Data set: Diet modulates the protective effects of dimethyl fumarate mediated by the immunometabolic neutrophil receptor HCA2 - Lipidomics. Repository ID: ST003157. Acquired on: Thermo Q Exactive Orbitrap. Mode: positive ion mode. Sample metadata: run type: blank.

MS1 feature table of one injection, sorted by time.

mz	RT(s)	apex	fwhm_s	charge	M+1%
624.932	1605	2.4e4	331	-	-
1210.797	1605	2.4e4	54	-	-
1034.770	1605	2.3e4	72	-	-
1142.810	1608	2.9e4	210	-	-
1130.791	1609	2.6e4	76	-	-
970.770	1609	2.6e4	273	-	-
1058.817	1609	2.5e4	23	-	-
828.895	1609	2.2e4	34	-	-
990.830	1609	2.1e4	28	-	-
832.878	1610	2.5e4	30	-	-
1386.730	1610	2.1e4	20	-	-
1141.799	1613	3.7e4	660	-	-
785.875	1613	3.6e4	488	-	-
978.802	1615	1.1e5	890	-	-
924.772	1615	2.2e4	35	-	-
525.471	1615	2.2e4	246	-	-
1098.808	1615	2.1e4	45	-	-
913.789	1616	2.2e4	42	1	91
546.832	1617	2.3e4	117	-	-
881.836	1617	2.1e4	38	-	-
1054.090	1617	2.1e4	19	-	-
922.842	1617	2.1e4	39	-	-
964.786	1618	7.3e4	882	-	-
846.498	1618	5.1e4	873	-	-
900.800	1618	2.8e4	34	-	-
743.867	1618	2.8e4	197	-	-
1077.797	1618	2.4e4	47	-	-
760.906	1620	2.4e4	223	-	-
1277.776	1620	2.4e4	16	-	-
614.485	1620	2.2e4	137	-	-
994.818	1624	2.8e4	293	-	-
882.761	1624	2.1e4	54	-	-
413.266	1625	1.3e5	880	-	-
1019.840	1625	3.3e4	264	-	-
637.557	1627	5.5e4	831	-	-
511.491	1627	3.2e4	847	-	-
764.811	1627	2.7e4	49	-	-
675.879	1627	2.5e4	51	-	-
1016.805	1627	2.3e4	80	-	-
910.816	1628	1.1e5	887	-	-
828.811	1628	8.4e4	886	-	-
556.945	1628	2.7e4	442	-	-
383.331	1628	2.3e4	45	-	-
845.850	1628	2.1e4	9	-	-
1030.823	1629	2.9e4	400	-	-
930.777	1629	2.4e4	109	-	-
884.824	1631	2.7e4	165	-	-
981.776	1631	2.5e4	175	-	-
1332.756	1631	2.5e4	57	-	-
761.096	1631	2.3e4	28	-	-
709.874	1631	2.1e4	27	-	-
708.511	1631	2.1e4	36	-	-
1047.794	1632	2.4e4	38	-	-
1314.753	1632	2.2e4	65	-	-
964.869	1632	2.2e4	9	-	-
900.785	1636	3.3e4	42	-	-
1022.828	1636	2.4e4	89	-	-
1084.791	1636	2.3e4	5	-	-
828.894	1636	2.2e4	57	-	-
584.474	1636	2.2e4	12	-	-
1115.780	1636	2.1e4	26	-	-
954.840	1637	3.2e4	393	-	-
1003.851	1637	2.6e4	209	-	-
666.592	1637	2.6e4	179	-	-
933.794	1637	2.3e4	53	-	-
469.329	1637	2.1e4	107	-	-
924.772	1637	2.1e4	15	-	-
1059.793	1639	3.8e4	488	-	-
818.785	1640	3.1e4	807	-	-
750.795	1640	2.8e4	117	-	-
1101.034	1646	2.2e4	175	-	-
448.917	1646	2.1e4	49	-	-
760.906	1646	2.1e4	99	-	-
706.851	1647	1.2e5	882	-	-
1032.773	1647	5.6e4	790	-	-
567.553	1647	2.8e4	603	-	-
696.823	1647	2.3e4	66	-	-
1049.764	1647	2.3e4	22	-	-
1421.980	1648	2.4e4	84	-	-
1062.805	1650	2.9e4	430	-	-
772.849	1650	2.3e4	12	-	-
845.849	1651	2.2e4	14	-	-
829.083	1651	2.1e4	42	-	-
926.829	1652	3.3e4	827	-	-
1195.769	1652	2.6e4	22	-	-
982.786	1652	2.6e4	30	-	-
614.820	1652	2.1e4	18	-	-
731.901	1654	2.1e4	30	-	-
499.905	1655	2.9e4	455	-	-
790.852	1655	2.3e4	24	-	-
761.096	1655	2.2e4	84	-	-
1318.741	1656	2.9e4	244	-	-
1038.755	1656	2.6e4	120	-	-
850.787	1656	2.5e4	69	-	-
595.585	1656	2.1e4	81	-	-
614.485	1656	2.1e4	37	-	-
907.833	1658	2.9e4	212	-	-
922.841	1658	2.1e4	35	-	-
1114.777	1660	6.9e4	853	-	-
1274.799	1660	3.8e4	788	-	-
